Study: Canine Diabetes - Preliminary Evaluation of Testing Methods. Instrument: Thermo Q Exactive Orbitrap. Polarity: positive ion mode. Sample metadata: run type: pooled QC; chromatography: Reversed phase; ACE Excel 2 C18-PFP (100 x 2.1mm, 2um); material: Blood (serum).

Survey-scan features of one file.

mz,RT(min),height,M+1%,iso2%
140.0679,16.92,1.5e5,-,-
105.9533,16.92,1.2e5,-,-
181.0140,16.93,3.5e5,-,-
176.9524,16.93,1.3e5,-,-
629.5157,16.93,1.2e5,-,-
70.9909,16.93,1.8e5,-,-
89.5066,16.94,7.6e5,-,-
89.0080,16.94,3.3e5,-,-
270.3147,16.94,2.9e5,18,-
206.1395,16.94,1.5e5,-,-
613.1813,16.94,1.2e5,-,-
229.0100,16.94,1.2e5,-,-
103.9550,16.94,2.5e5,-,-
131.4923,16.94,1.3e5,-,-
111.9856,16.94,1.2e5,-,-
81.5203,16.94,3.5e5,-,-
171.1488,16.94,3.2e5,-,-
90.9766,16.94,2.4e5,-,-
110.8975,16.94,1.2e5,-,-
130.0348,16.95,1.1e5,-,-
610.1829,16.95,5.5e5,-,-
611.1836,16.95,3.8e5,-,-
102.1277,16.95,1.5e5,-,-
925.2688,16.95,1.2e5,-,-
83.0398,16.95,1.1e5,-,-
165.1131,16.95,5.6e5,-,-
110.9883,16.95,3.0e5,-,-
217.9789,16.96,2.2e5,-,-
84.0574,16.96,1.3e5,-,-
100.1120,16.96,2.4e5,7,-
116.5239,16.97,2.1e5,-,-
123.0488,16.97,1.5e5,-,-
70.9910,16.97,1.7e5,-,-
138.5410,16.97,1.6e5,-,-
71.0604,16.97,1.5e5,-,-
91.0083,16.97,3.9e5,-,-
187.9833,16.97,1.7e5,-,-
699.5939,16.97,1.6e5,-,-
84.0574,16.97,1.5e5,-,-
185.9891,16.98,3.6e5,-,-
74.0964,16.98,3.4e5,-,-
81.0447,16.98,3.0e5,-,-
999.2891,16.98,2.8e5,-,-
92.5031,16.98,3.1e5,-,-
230.0042,16.98,1.5e5,-,-
92.0065,16.98,1.2e5,-,-
188.9779,16.98,3.8e5,-,-
89.0081,16.99,3.0e5,14,110
81.5204,16.99,3.5e5,-,-
111.0504,16.99,3.2e5,-,-
102.0658,16.99,2.0e5,-,-
84.0575,16.99,1.3e5,-,-
89.5066,17.00,7.3e5,-,-
998.2879,17.00,3.2e5,-,-
88.0756,17.00,2.9e5,-,-
84.0575,17.01,1.9e5,-,-
152.0817,17.01,7.3e5,-,-
138.1023,17.01,5.2e5,8,-
154.0973,17.01,5.1e5,-,-
175.0979,17.01,3.3e5,-,-
147.0663,17.01,3.2e5,-,-
139.0739,17.01,3.1e5,-,-
111.0914,17.01,2.6e5,-,-
119.0815,17.01,2.2e5,-,-
127.0863,17.01,2.0e5,-,-
150.1024,17.01,1.8e5,-,-
86.0600,17.01,1.7e5,-,-
76.0393,17.01,1.3e5,-,-
110.0835,17.01,1.1e5,-,-
167.1055,17.01,1.1e5,-,-
169.0844,17.01,1.8e5,-,-
112.0869,17.01,1.1e5,-,-
74.0600,17.02,7.1e5,3,-
82.0481,17.02,6.7e5,-,-
178.0845,17.02,3.6e5,-,-
195.0871,17.02,2.0e5,-,-
135.0665,17.02,1.5e5,-,-
151.0975,17.02,1.3e5,-,-
162.0901,17.02,3.6e5,-,-
97.0634,17.02,1.6e5,-,-
100.0629,17.02,8.7e5,-,-
80.0495,17.02,1.7e5,-,-
233.1261,17.02,1.3e5,-,-
189.1132,17.03,4.1e5,-,-
136.0503,17.03,3.6e5,6,-
84.0443,17.03,3.6e5,-,-
199.1688,17.03,1.7e5,11,-
72.0682,17.03,1.3e5,-,-
108.0557,17.03,5.3e5,-,-
109.0632,17.03,4.2e5,-,-
191.0921,17.03,2.8e5,-,-
150.0900,17.03,1.9e5,-,-
83.0406,17.03,1.2e5,-,-
81.0253,17.03,1.2e5,-,-
109.0396,17.03,2.1e5,-,-
115.0749,17.03,1.5e5,-,-
129.0654,17.03,1.5e5,-,-
164.1059,17.03,1.1e5,-,-
206.1156,17.04,7.0e5,-,-
141.0658,17.04,1.8e5,-,-
